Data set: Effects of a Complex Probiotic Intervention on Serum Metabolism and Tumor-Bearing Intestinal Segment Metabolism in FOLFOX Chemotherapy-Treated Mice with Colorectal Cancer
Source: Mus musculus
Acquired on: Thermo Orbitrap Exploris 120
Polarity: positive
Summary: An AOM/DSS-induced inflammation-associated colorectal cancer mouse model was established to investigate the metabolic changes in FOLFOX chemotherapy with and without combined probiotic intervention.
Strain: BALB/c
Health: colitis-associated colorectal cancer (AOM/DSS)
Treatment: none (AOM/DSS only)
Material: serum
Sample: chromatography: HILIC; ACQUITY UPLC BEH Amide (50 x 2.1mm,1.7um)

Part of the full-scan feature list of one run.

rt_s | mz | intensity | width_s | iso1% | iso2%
107 | 136.086 | 3.4e5 | 3 | - | -
108 | 606.295 | 2.8e6 | 7 | - | -
108 | 697.524 | 8.5e5 | 5 | - | -
108 | 622.479 | 8.4e5 | 6 | - | -
108 | 642.931 | 6.2e5 | 3 | - | -
108 | 283.172 | 5.7e5 | 5 | - | -
108 | 632.945 | 5.5e5 | 3 | - | -
108 | 602.392 | 4.2e5 | 3 | - | -
108 | 713.497 | 4.0e5 | 4 | - | -
108 | 85.076 | 3.8e5 | 14 | - | -
108 | 128.070 | 3.7e5 | 3 | - | -
108 | 131.093 | 3.1e5 | 3 | - | -
108 | 247.108 | 2.2e6 | 2 | - | -
108 | 494.361 | 1.9e6 | 5 | 29 | -
108 | 536.371 | 1.8e6 | 5 | - | -
108 | 673.527 | 1.7e6 | 5 | 36 | -
108 | 75.061 | 1.3e6 | 5 | - | -
108 | 590.381 | 1.1e6 | 5 | - | -
108 | 504.345 | 9.3e5 | 5 | - | -
108 | 827.662 | 9.1e5 | 7 | 45 | -
108 | 1131.825 | 8.9e5 | 4 | - | -
108 | 584.311 | 7.4e5 | 4 | - | -
108 | 526.326 | 6.6e5 | 5 | - | -
108 | 75.172 | 5.1e5 | 5 | - | -
108 | 113.071 | 4.8e5 | 13 | - | -
108 | 122.071 | 3.6e5 | 12 | - | -
108 | 1062.756 | 2.8e5 | 3 | - | -
109 | 506.361 | 2.1e6 | 5 | 27 | -
109 | 342.264 | 2.0e6 | 5 | 28 | -
109 | 630.446 | 8.5e5 | 3 | - | -
109 | 525.426 | 8.2e5 | 3 | - | -
109 | 118.634 | 6.6e5 | 3 | - | -
109 | 116.415 | 5.3e5 | 3 | - | -
109 | 632.463 | 4.8e5 | 6 | - | -
109 | 118.746 | 4.5e5 | 3 | - | -
109 | 646.419 | 4.3e5 | 3 | - | -
109 | 130.588 | 3.1e5 | 3 | - | -
109 | 175.985 | 2.6e5 | 5 | - | -
110 | 831.693 | 2.8e6 | 5 | 57 | 20
110 | 661.527 | 1.3e6 | 5 | 41 | -
110 | 1003.710 | 1.0e6 | 5 | - | -
110 | 1129.810 | 7.9e5 | 3 | 81 | -
110 | 1054.688 | 6.5e5 | 3 | - | -
110 | 116.191 | 6.1e5 | 3 | - | -
110 | 100.039 | 4.9e5 | 4 | - | -
110 | 438.321 | 4.4e5 | 3 | - | -
110 | 1125.780 | 4.0e5 | 3 | - | -
110 | 200.996 | 3.9e5 | 11 | - | -
110 | 131.081 | 2.8e5 | 5 | - | -
110 | 1031.699 | 1.6e6 | 4 | 52 | -
110 | 751.463 | 1.6e6 | 3 | - | -
110 | 115.967 | 1.5e6 | 3 | 29 | -
110 | 999.681 | 1.2e6 | 3 | 83 | -
110 | 115.743 | 1.1e6 | 3 | - | -
110 | 1103.796 | 1.1e6 | 3 | - | -
110 | 604.431 | 1.1e6 | 5 | - | -
110 | 130.086 | 8.4e5 | 5 | - | -
110 | 116.079 | 8.1e5 | 3 | - | -
110 | 541.330 | 7.7e5 | 3 | - | -
110 | 1055.698 | 7.1e5 | 3 | - | -
110 | 86.096 | 6.1e5 | 11 | - | -
110 | 1077.689 | 5.6e5 | 7 | 101 | -
110 | 1101.778 | 5.1e5 | 5 | - | -
110 | 219.076 | 5.0e5 | 5 | - | -
110 | 647.509 | 3.8e5 | 3 | - | -
111 | 1029.686 | 2.5e6 | 4 | 55 | -
111 | 502.327 | 2.2e6 | 3 | 36 | -
111 | 749.444 | 2.0e6 | 3 | - | -
111 | 829.677 | 1.8e6 | 7 | 55 | -
111 | 598.387 | 1.6e6 | 4 | 36 | -
111 | 181.028 | 1.5e6 | 9 | - | -
111 | 199.001 | 1.3e6 | 12 | - | -
111 | 158.012 | 1.2e6 | 11 | - | -
111 | 1099.764 | 1.1e6 | 3 | - | -
111 | 113.077 | 8.0e5 | 3 | - | -
111 | 578.392 | 7.8e5 | 3 | - | -
111 | 1049.659 | 7.8e5 | 5 | 100 | -
111 | 1052.671 | 7.0e5 | 3 | - | -
111 | 532.336 | 6.8e5 | 3 | - | -
111 | 592.434 | 6.4e5 | 3 | - | -
111 | 540.320 | 6.0e5 | 3 | - | -
111 | 618.307 | 5.8e5 | 4 | - | -
111 | 328.247 | 5.1e5 | 7 | - | -
111 | 122.081 | 4.5e5 | 6 | - | -
111 | 158.060 | 2.8e5 | 4 | - | -
112 | 455.187 | 2.9e6 | 3 | 29 | -
112 | 566.416 | 2.3e6 | 5 | 35 | -
112 | 1038.658 | 1.9e6 | 4 | - | -
112 | 600.400 | 1.8e6 | 4 | 39 | -
112 | 112.964 | 1.7e6 | 3 | - | -
112 | 115.519 | 1.6e6 | 3 | 36 | -
112 | 1006.692 | 1.6e6 | 3 | - | -
112 | 1027.664 | 1.4e6 | 3 | 64 | -
112 | 228.098 | 1.4e6 | 4 | - | -
112 | 521.291 | 1.4e6 | 3 | - | -
112 | 184.077 | 1.1e6 | 4 | - | -
112 | 1026.659 | 1.1e6 | 3 | - | -
112 | 165.051 | 1.0e6 | 7 | - | -
112 | 961.660 | 9.2e5 | 4 | - | -
112 | 1047.645 | 7.8e5 | 3 | - | -
112 | 985.659 | 7.6e5 | 3 | - | -
112 | 576.400 | 7.5e5 | 4 | - | -
112 | 124.086 | 7.3e5 | 3 | - | -
112 | 127.031 | 5.3e5 | 3 | - | -
112 | 1071.654 | 5.0e5 | 3 | - | -
112 | 142.035 | 4.3e5 | 11 | - | -
112 | 464.312 | 3.0e6 | 4 | 25 | -
112 | 1013.654 | 2.7e6 | 3 | 67 | -
112 | 1021.627 | 2.7e6 | 3 | 60 | 30
112 | 140.002 | 2.3e6 | 11 | - | -
112 | 596.371 | 2.1e6 | 4 | 36 | -
112 | 110.186 | 2.0e6 | 3 | - | -
112 | 574.386 | 1.7e6 | 4 | 42 | -
112 | 997.624 | 1.5e6 | 3 | - | -
112 | 745.586 | 1.1e6 | 5 | - | -
112 | 594.486 | 9.8e5 | 4 | - | -
112 | 110.298 | 8.8e5 | 3 | - | -
112 | 340.247 | 4.7e5 | 5 | - | -
113 | 795.428 | 2.6e6 | 3 | - | -
113 | 118.186 | 2.4e6 | 3 | - | -
113 | 1057.719 | 2.4e6 | 3 | 48 | -
113 | 592.471 | 1.9e6 | 4 | - | -
113 | 1119.733 | 1.8e6 | 3 | - | -
113 | 989.657 | 1.8e6 | 3 | - | -
113 | 1061.656 | 1.7e6 | 5 | 93 | -
113 | 1045.627 | 1.4e6 | 3 | - | -
113 | 118.298 | 1.3e6 | 5 | - | -
113 | 539.313 | 9.6e5 | 3 | - | -
113 | 1085.655 | 9.3e5 | 5 | 102 | -
113 | 1051.666 | 8.7e5 | 4 | - | -
113 | 1121.743 | 5.8e5 | 4 | - | -
113 | 199.999 | 5.2e5 | 6 | - | -
114 | 1105.719 | 2.5e6 | 3 | 70 | -
114 | 480.308 | 2.4e6 | 4 | - | -
114 | 1117.719 | 2.2e6 | 3 | 68 | -
114 | 771.427 | 1.5e6 | 3 | - | -
114 | 120.853 | 1.3e6 | 4 | - | -
114 | 1025.653 | 1.2e6 | 3 | - | -
114 | 382.259 | 1.1e6 | 3 | - | -
114 | 452.312 | 8.5e5 | 2 | - | -
114 | 120.965 | 8.1e5 | 3 | - | -
114 | 752.463 | 7.2e5 | 5 | - | -
114 | 566.456 | 2.5e6 | 4 | - | -
114 | 121.301 | 1.8e6 | 3 | - | -
114 | 274.183 | 1.8e6 | 3 | - | -
114 | 316.248 | 9.8e5 | 3 | - | -
115 | 721.581 | 2.8e6 | 4 | 37 | -
115 | 717.552 | 2.6e6 | 4 | 52 | -
115 | 705.553 | 2.3e6 | 4 | - | -
115 | 1059.732 | 2.3e6 | 3 | 70 | -
115 | 118.746 | 2.1e6 | 3 | - | -
115 | 116.527 | 2.1e6 | 3 | - | -
115 | 930.603 | 2.1e6 | 3 | - | -
115 | 590.384 | 2.1e6 | 4 | 35 | -
115 | 561.314 | 1.7e6 | 4 | - | -
115 | 136.086 | 8.5e5 | 3 | - | -
116 | 116.192 | 2.7e6 | 3 | - | -
116 | 909.547 | 2.2e6 | 3 | - | -
116 | 564.440 | 1.7e6 | 5 | - | -
116 | 131.094 | 1.3e6 | 4 | - | -
116 | 118.410 | 1.3e6 | 3 | - | -
116 | 133.553 | 6.6e5 | 3 | - | -
116 | 478.291 | 2.5e6 | 4 | - | -
116 | 100.622 | 2.3e6 | 3 | - | -
116 | 507.366 | 2.1e6 | 3 | - | -
116 | 1053.688 | 1.8e6 | 4 | - | -
116 | 314.232 | 1.3e6 | 3 | - | -
116 | 468.309 | 1.2e6 | 3 | - | -
117 | 116.079 | 2.7e6 | 3 | - | -
117 | 115.855 | 1.9e6 | 3 | - | -
117 | 130.587 | 9.9e5 | 3 | - | -
118 | 115.744 | 2.8e6 | 3 | - | -
118 | 113.412 | 1.2e6 | 7 | - | -
118 | 130.337 | 5.5e5 | 4 | - | -
118 | 113.077 | 2.5e6 | 3 | - | -
118 | 115.631 | 2.5e6 | 3 | - | -
118 | 1027.667 | 1.6e6 | 3 | - | -
118 | 130.086 | 1.4e6 | 4 | - | -
118 | 442.351 | 1.2e6 | 5 | - | -
118 | 124.336 | 8.4e5 | 3 | - | -
119 | 601.515 | 2.8e6 | 4 | 45 | -
119 | 861.549 | 2.3e6 | 3 | - | -
119 | 104.107 | 2.2e6 | 7 | - | -
119 | 124.086 | 1.9e6 | 3 | - | -
119 | 127.031 | 1.5e6 | 3 | - | -
119 | 1054.631 | 7.5e5 | 3 | - | -
120 | 110.409 | 2.8e6 | 4 | - | -
120 | 1029.626 | 1.4e6 | 3 | - | -
120 | 515.314 | 1.9e6 | 3 | - | -
120 | 594.308 | 1.8e6 | 4 | - | -
120 | 506.324 | 1.3e6 | 3 | - | -
120 | 507.325 | 1.1e6 | 2 | - | -
120 | 124.210 | 1.0e6 | 3 | - | -
120 | 1011.639 | 9.0e5 | 3 | - | -
121 | 554.391 | 2.7e6 | 3 | - | -
121 | 516.305 | 2.6e6 | 3 | 30 | -
121 | 987.638 | 2.0e6 | 2 | - | -
121 | 440.336 | 1.4e6 | 3 | - | -
122 | 949.623 | 3.0e6 | 2 | - | -
122 | 492.308 | 2.6e6 | 3 | - | -
